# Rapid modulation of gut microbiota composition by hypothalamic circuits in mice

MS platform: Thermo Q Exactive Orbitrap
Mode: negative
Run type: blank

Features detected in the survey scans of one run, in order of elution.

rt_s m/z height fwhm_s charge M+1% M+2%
382 229.9165 6.3e4 78 - - -
382 223.8728 4.4e4 45 - - -
382 98.0257 4.3e4 74 - - -
382 275.9058 4.1e4 65 - - -
382 442.9158 3.4e4 65 - - -
382 401.8992 3.3e4 55 - - -
382 415.8969 3.1e4 16 - - -
382 279.8570 2.9e4 19 - - -
382 154.9670 2.8e4 19 - - -
382 224.0603 2.5e4 39 - - -
385 265.9119 6.3e4 65 - - -
385 163.9301 3.9e4 107 - - -
385 138.9082 3.2e4 45 - - -
385 181.9008 2.3e4 36 - - -
385 390.8539 2.1e4 19 - - -
388 88.0046 9.9e4 259 - - -
388 284.8381 8.6e4 84 - - -
388 166.9090 4.2e4 148 - - -
388 250.9203 4.2e4 97 - - -
388 276.9316 4.0e4 110 - - -
388 103.0410 3.8e4 23 - - -
388 142.8979 3.7e4 16 - - -
388 200.9509 3.4e4 113 - - -
388 187.0266 3.4e4 104 - - -
388 203.0568 3.2e4 71 - - -
388 388.9696 3.1e4 36 - - -
391 96.9611 1.3e5 450 - - -
391 173.9665 8.9e4 240 - - -
391 61.9905 7.1e4 35 - - -
391 200.0324 3.2e4 84 - - -
394 115.0162 6.0e4 81 - - -
394 178.0117 5.7e4 71 - - -
394 161.8858 4.1e4 90 - - -
394 180.8414 2.7e4 39 - - -
394 296.8921 2.5e4 39 - - -
398 316.9215 1.8e5 74 - - -
398 195.9066 1.2e5 123 - - -
398 206.9225 9.6e4 97 - - -
398 146.9734 7.6e4 155 - - -
398 140.0115 5.9e4 55 - - -
398 305.8763 4.9e4 214 - - -
398 309.1740 3.7e4 36 - - -
398 143.8694 3.5e4 39 - - -
398 358.9380 3.5e4 97 - - -
398 126.9305 3.2e4 16 - - -
398 275.8795 3.0e4 65 - - -
401 240.9026 2.4e5 87 - - -
401 183.8989 2.2e5 132 - - -
401 164.0478 1.4e5 74 - - -
401 247.8927 1.4e5 116 - - -
401 226.9096 1.1e5 97 - - -
401 140.0003 7.8e4 129 - - -
401 294.8968 6.3e4 94 - - -
401 246.9274 6.2e4 94 - - -
401 131.0111 5.8e4 71 - - -
401 202.9299 5.8e4 123 - - -
401 244.8968 5.4e4 55 - - -
401 160.8402 5.4e4 32 - - -
401 238.8934 5.1e4 84 - - -
401 228.9049 5.0e4 126 - - -
401 264.8802 4.8e4 126 - - -
401 252.9419 4.4e4 45 - - -
401 291.8993 4.0e4 78 - - -
401 139.9045 3.9e4 39 - - -
401 247.9889 3.6e4 113 - - -
401 225.9270 3.1e4 36 - - -
401 171.9119 2.7e4 36 - - -
404 136.0165 9.2e4 90 - - -
404 98.9077 7.6e4 26 - - -
404 92.0107 4.5e4 90 - - -
404 129.0319 3.9e4 39 - - -
404 205.0373 2.7e4 42 - - -
407 189.8702 5.2e4 68 - - -
407 108.9370 4.8e4 214 - - -
411 91.0280 1.7e5 52 - - -
411 200.9870 1.1e5 13 - - -
411 159.8880 7.1e4 81 - - -
411 137.9063 6.3e4 152 - - -
414 91.0272 2.4e5 29 - - -
414 94.9815 1.2e5 13 - - -
414 179.9817 3.1e4 42 - - -
414 209.9496 2.8e4 23 - - -
414 134.0485 2.6e4 26 - - -
417 267.9526 2.8e4 29 - - -
420 117.0572 2.8e4 29 - - -
424 497.1664 2.1e5 13 1 35 -
424 519.1490 1.3e5 13 - - -
424 255.0876 6.6e4 13 - - -
424 189.8500 6.1e4 71 - - -
424 145.9510 6.0e4 142 - - -
424 167.9043 3.8e4 52 - - -
424 186.9346 3.5e4 26 - - -
424 184.9031 3.4e4 29 - - -
424 162.8951 3.2e4 19 - - -
427 241.0724 1.1e5 13 - - -
427 183.0053 1.1e5 39 - - -
427 262.8828 6.6e4 23 - - -
427 136.8957 4.7e4 123 - - -
427 168.8333 3.7e4 55 - - -
427 183.0574 3.5e4 39 - - -
427 120.0215 2.8e4 39 - - -
427 154.9329 2.7e4 45 - - -
430 207.9192 2.2e5 126 - - -
430 189.8661 1.4e5 36 - - -
430 188.8956 1.3e5 81 - - -
430 224.9092 1.3e5 94 - - -
430 170.8851 1.2e5 87 - - -
430 128.8793 1.2e5 94 - - -
430 199.8875 1.1e5 64 - - -
430 239.9039 8.5e4 94 - - -
430 125.8742 8.0e4 93 - - -
430 145.8633 8.0e4 77 - - -
430 189.8707 6.6e4 61 - - -
430 127.8713 6.4e4 84 - - -
430 229.0097 5.7e4 29 - - -
430 153.9011 5.7e4 103 - - -
430 274.8903 3.2e4 61 - - -
430 188.9502 3.2e4 52 - - -
430 120.9017 3.1e4 29 - - -
430 145.9429 2.9e4 35 - - -
433 226.9970 9.9e4 10 - - -
433 97.9660 7.0e4 19 - - -
433 209.9198 6.8e4 129 - - -
433 213.9174 5.5e4 68 - - -
433 222.9032 4.5e4 93 - - -
433 154.9199 4.2e4 81 - - -
433 72.9433 4.1e4 29 - - -
433 191.9294 4.0e4 29 - - -
433 289.8727 4.0e4 23 - - -
433 166.8927 3.6e4 42 - - -
433 275.8796 3.5e4 13 - - -
433 193.9083 3.3e4 19 - - -
433 301.8166 2.5e4 23 - - -
437 70.9462 9.1e4 19 - - -
437 154.0269 3.6e4 39 - - -
437 244.8967 3.2e4 26 - - -
440 215.8813 2.3e5 113 - - -
440 189.9325 1.0e5 174 - - -
440 265.8771 9.8e4 97 - - -
440 333.7994 8.1e4 16 - - -
440 335.7966 5.8e4 61 - - -
440 191.9330 4.4e4 19 - - -
440 196.8936 3.2e4 48 - - -
440 241.9097 2.9e4 23 - - -
440 132.0315 2.9e4 52 - - -
440 131.0110 2.6e4 19 - - -
443 72.9933 1.6e5 262 - - -
443 90.9871 4.0e4 49 - - -
443 136.8953 4.0e4 16 - - -
443 134.0372 3.8e4 23 - - -
443 129.9485 3.5e4 29 - - -
446 124.8924 1.1e5 110 - - -
446 112.9911 8.1e4 145 - - -
446 123.9033 6.2e4 110 - - -
446 224.8039 4.7e4 39 - - -
446 144.9444 4.1e4 29 - - -
446 94.0122 3.4e4 26 - - -
449 182.9980 2.0e5 107 - - -
449 182.8976 1.6e5 71 - - -
449 160.8361 8.6e4 55 - - -
449 313.8381 8.3e4 61 - - -
449 235.9264 7.0e4 26 - - -
449 338.9723 6.6e4 19 - - -
449 217.8781 6.1e4 119 - - -
449 376.8127 6.1e4 35 - - -
449 240.8556 5.9e4 81 - - -
449 386.8413 5.7e4 68 - - -
449 111.0214 4.4e4 94 - - -
453 325.8623 2.1e5 55 - - -
453 221.8429 2.0e5 200 - - -
453 126.8823 1.9e5 87 - - -
453 192.9297 1.7e5 148 - - -
453 335.8910 1.4e5 61 - - -
453 138.8614 1.4e5 223 - - -
453 214.8917 8.1e4 55 - - -
453 146.9245 6.7e4 58 - - -
453 279.8565 6.3e4 64 - - -
453 223.8399 4.8e4 55 - - -
453 172.9423 3.9e4 23 - - -
453 154.9974 3.5e4 48 - - -
453 378.8114 3.2e4 23 - - -
453 312.9085 3.0e4 32 - - -
456 240.9110 2.2e5 100 - - -
456 258.9155 9.5e4 71 - - -
456 273.8907 8.9e4 51 - - -
456 118.9320 7.5e4 145 - - -
456 211.8734 3.6e4 23 - - -
456 178.9052 3.5e4 52 - - -
456 275.9058 3.4e4 45 - - -
456 164.9951 2.8e4 19 - - -
459 136.9110 1.7e5 90 - - -
459 189.8499 8.7e4 55 - - -
459 327.8592 6.4e4 87 - - -
459 139.8739 5.6e4 110 - - -
459 171.8721 3.4e4 19 - - -
459 218.9018 2.6e4 29 - - -
462 297.8228 1.3e5 81 - - -
462 318.8302 1.1e5 68 - - -
462 269.8448 5.5e4 142 - - -
462 235.8645 5.2e4 103 - - -
462 154.9294 4.6e4 58 - - -
462 136.8958 4.0e4 45 - - -
462 266.8506 3.9e4 77 - - -
462 208.8458 3.6e4 26 - - -
462 168.8587 3.4e4 48 - - -
466 172.8688 2.4e5 93 - - -
466 170.8343 1.4e5 58 - - -
466 187.8708 1.3e5 74 - - -
466 179.9038 1.2e5 197 - - -
466 187.8697 1.0e5 103 - - -
466 193.8800 6.1e4 55 - - -
466 174.8659 5.1e4 84 - - -
466 161.0466 5.1e4 22 - - -
466 168.8765 4.4e4 13 - - -
466 183.0558 4.2e4 68 - - -
466 174.0419 4.1e4 29 - - -
466 197.8528 4.1e4 42 - - -
466 210.9397 4.0e4 26 - - -
466 235.9191 3.8e4 16 - - -
466 184.9028 3.7e4 29 - - -
466 115.0414 3.3e4 87 - - -
466 146.0371 2.9e4 39 - - -
466 276.9603 2.9e4 19 - - -
469 319.8273 1.5e5 74 - - -
469 177.9070 1.3e5 61 - - -
469 187.8736 1.2e5 74 - - -
469 162.8330 1.0e5 58 - - -
469 188.9339 7.7e4 123 - - -
469 183.0006 7.3e4 39 - - -
469 357.8345 6.4e4 35 - - -
469 187.9350 3.6e4 58 - - -
469 139.9043 3.4e4 45 - - -
469 70.9462 3.4e4 51 - - -
469 195.8773 3.0e4 42 - - -
472 91.0267 2.3e5 16 - - -
472 163.8739 1.6e5 77 - - -
472 228.9825 1.2e5 74 - - -
472 152.8848 1.1e5 61 - - -
472 157.8844 1.1e5 90 - - -
472 193.8549 1.1e5 181 - - -
472 248.8870 7.4e4 87 - - -
472 180.9740 6.7e4 123 - - -
472 102.9497 5.6e4 87 - - -
472 178.8442 5.4e4 93 - - -
472 180.8413 4.1e4 35 - - -
472 339.8384 4.0e4 42 - - -
472 190.8556 3.7e4 81 - - -
472 195.8560 3.5e4 48 - - -
472 400.7983 3.4e4 26 - - -
472 329.8094 3.1e4 29 - - -
475 91.0282 1.8e5 16 - - -
475 272.8824 1.6e5 77 - - -
475 165.8377 1.4e5 61 - - -
475 185.8966 1.2e5 148 - - -
475 194.9248 6.7e4 142 - - -
475 157.0129 4.2e4 158 - - -
475 174.8297 3.6e4 45 - - -
478 150.8877 1.2e5 58 - - -
478 91.9909 6.5e4 84 - - -
478 91.0200 5.7e4 74 - - -
478 166.0553 4.0e4 39 - - -
478 169.8752 3.5e4 48 - - -
478 159.0320 2.8e4 45 - - -
482 160.8502 8.9e4 55 - - -
482 131.0110 5.3e4 42 - - -
482 181.9008 4.7e4 90 - - -
482 301.8165 4.6e4 23 - - -
482 210.8429 3.5e4 42 - - -
485 92.0106 6.5e4 45 - - -
488 191.9948 3.2e4 35 - - -
491 128.9610 1.9e5 229 - - -
491 289.8727 3.4e4 32 - - -
491 172.9422 3.0e4 35 - - -
494 215.0334 1.2e5 19 - - -
494 112.9823 6.9e4 23 - - -
494 242.0522 4.9e4 23 - - -
494 111.0214 3.5e4 16 - - -
498 217.0301 4.1e4 16 - - -
498 154.0157 2.6e4 32 - - -
501 348.0643 2.2e5 10 - - -
501 126.9063 1.7e5 110 - - -
501 154.9484 1.6e5 26 - - -
501 299.9714 1.6e5 10 - - -
501 130.9312 1.3e5 55 - - -
501 112.9907 8.6e4 39 - - -
501 150.9718 5.1e4 71 - - -
501 161.9688 4.6e4 119 - - -
501 146.0471 3.3e4 19 - - -
504 158.9922 1.9e5 450 - - -
504 140.9817 1.7e5 68 - - -
504 135.0313 7.3e4 32 - - -
504 208.9741 6.7e4 32 - - -
504 262.9372 5.1e4 23 - - -
504 239.9459 4.4e4 32 - - -
507 152.9874 1.5e5 52 - - -
511 104.9550 1.5e5 123 - - -
511 90.9942 1.2e5 55 - - -
511 91.0216 6.8e4 68 - - -
511 195.8558 4.0e4 26 - - -
511 122.0010 3.6e4 45 - - -
511 159.0319 2.5e4 26 - - -
514 314.9304 2.4e5 13 - - -
514 154.9485 2.1e5 16 - - -
514 391.9084 2.1e5 13 - - -
514 296.9407 2.1e5 26 - - -
514 182.9829 2.0e5 32 - - -
514 315.9276 1.5e5 23 - - -
514 298.8308 8.4e4 55 - - -
514 183.0052 7.9e4 58 - - -
514 262.9766 7.8e4 13 - - -
514 300.9011 7.7e4 23 - - -
514 295.9203 7.5e4 32 - - -
514 300.8277 6.0e4 16 - - -
514 208.9245 5.7e4 32 - - -
514 224.9204 5.2e4 23 - - -
514 288.9467 4.9e4 23 - - -
514 279.9296 4.7e4 19 - - -
514 356.9077 4.6e4 23 - - -
514 115.0413 4.5e4 32 - - -
514 110.0260 3.5e4 32 - - -
517 273.0058 2.3e5 13 - - -
517 219.9633 2.2e5 32 1 19 -
517 173.9584 1.9e5 29 - - -
517 366.8865 1.6e5 16 - - -
517 63.9926 1.4e5 64 - - -
517 292.8909 1.3e5 19 - - -
517 276.9219 1.1e5 58 - - -
517 90.9960 1.1e5 35 - - -
517 302.8984 5.7e4 19 - - -
517 310.9316 5.5e4 58 - - -
517 378.8895 4.6e4 19 - - -
520 100.0049 1.5e5 219 - - -
520 115.0050 4.7e4 71 - - -
520 154.9666 3.8e4 16 - - -
520 76.9695 2.9e4 19 - - -
524 266.8929 1.4e5 39 - - -
524 136.9926 7.2e4 23 - - -
527 96.9231 2.5e5 29 - - -
527 208.8458 2.4e5 16 - - -
527 229.9375 2.4e5 23 - - -
527 154.8819 2.4e5 20 - - -
527 207.8374 2.0e5 13 - - -
527 212.8400 1.9e5 16 - - -
527 170.8343 1.9e5 33 - - -
527 270.7977 1.9e5 16 - - -
527 168.8586 1.9e5 16 - - -
527 266.8037 1.8e5 16 - - -
527 264.9774 1.8e5 10 - - -
527 96.9705 1.8e5 20 - - -
527 226.8167 1.5e5 20 - - -
527 284.7746 1.5e5 16 - - -
527 166.8614 1.4e5 13 - - -
527 147.0311 1.3e5 49 - - -
527 245.9473 1.3e5 39 - - -
527 125.8738 1.3e5 20 - - -
527 91.0118 1.2e5 29 - - -
527 208.9250 1.1e5 23 - - -
527 268.8900 1.0e5 39 - - -
527 154.9199 9.6e4 23 - - -
527 326.8489 9.3e4 23 - - -
527 137.9878 8.1e4 29 - - -
527 228.8136 8.0e4 16 - - -
527 171.0673 7.6e4 16 - - -
527 188.9428 5.6e4 26 - - -
527 404.8862 5.5e4 52 - - -
527 174.0417 5.0e4 39 - - -
527 362.9733 5.0e4 65 - - -
527 159.0674 4.4e4 42 - - -
527 169.8750 3.2e4 26 - - -
530 215.0335 2.5e5 16 - - -
530 205.8403 2.4e5 13 - - -
530 266.9742 2.0e5 13 - - -
530 136.8929 1.8e5 13 - - -
530 168.9822 1.7e5 236 - - -
530 222.9029 1.5e5 16 - - -
530 182.9975 1.4e5 78 - - -
530 235.9187 1.4e5 16 - - -
530 145.0518 1.3e5 55 - - -
530 169.8349 1.2e5 16 - - -
530 282.7777 1.1e5 16 - - -
530 239.9137 1.0e5 13 - - -
530 312.9084 1.0e5 20 - - -
530 133.9552 1.0e5 16 - - -
530 219.9088 9.6e4 16 - - -
530 138.9719 9.5e4 29 - - -
530 127.8711 8.5e4 16 - - -
530 179.9110 8.4e4 16 - - -
530 147.9037 8.0e4 16 - - -
530 162.7851 7.4e4 16 - - -
530 160.7896 7.3e4 16 - - -
530 220.8718 6.2e4 16 - - -
530 174.8299 6.0e4 16 - - -
530 246.0573 5.9e4 23 - - -
530 149.9924 4.8e4 16 - - -
530 76.9685 3.7e4 58 - - -
533 330.9190 2.1e5 16 1 33 44
533 211.8746 1.6e5 13 - - -
533 128.0366 8.2e4 91 - - -
533 176.9061 6.6e4 13 - - -
533 161.0466 4.4e4 45 - - -
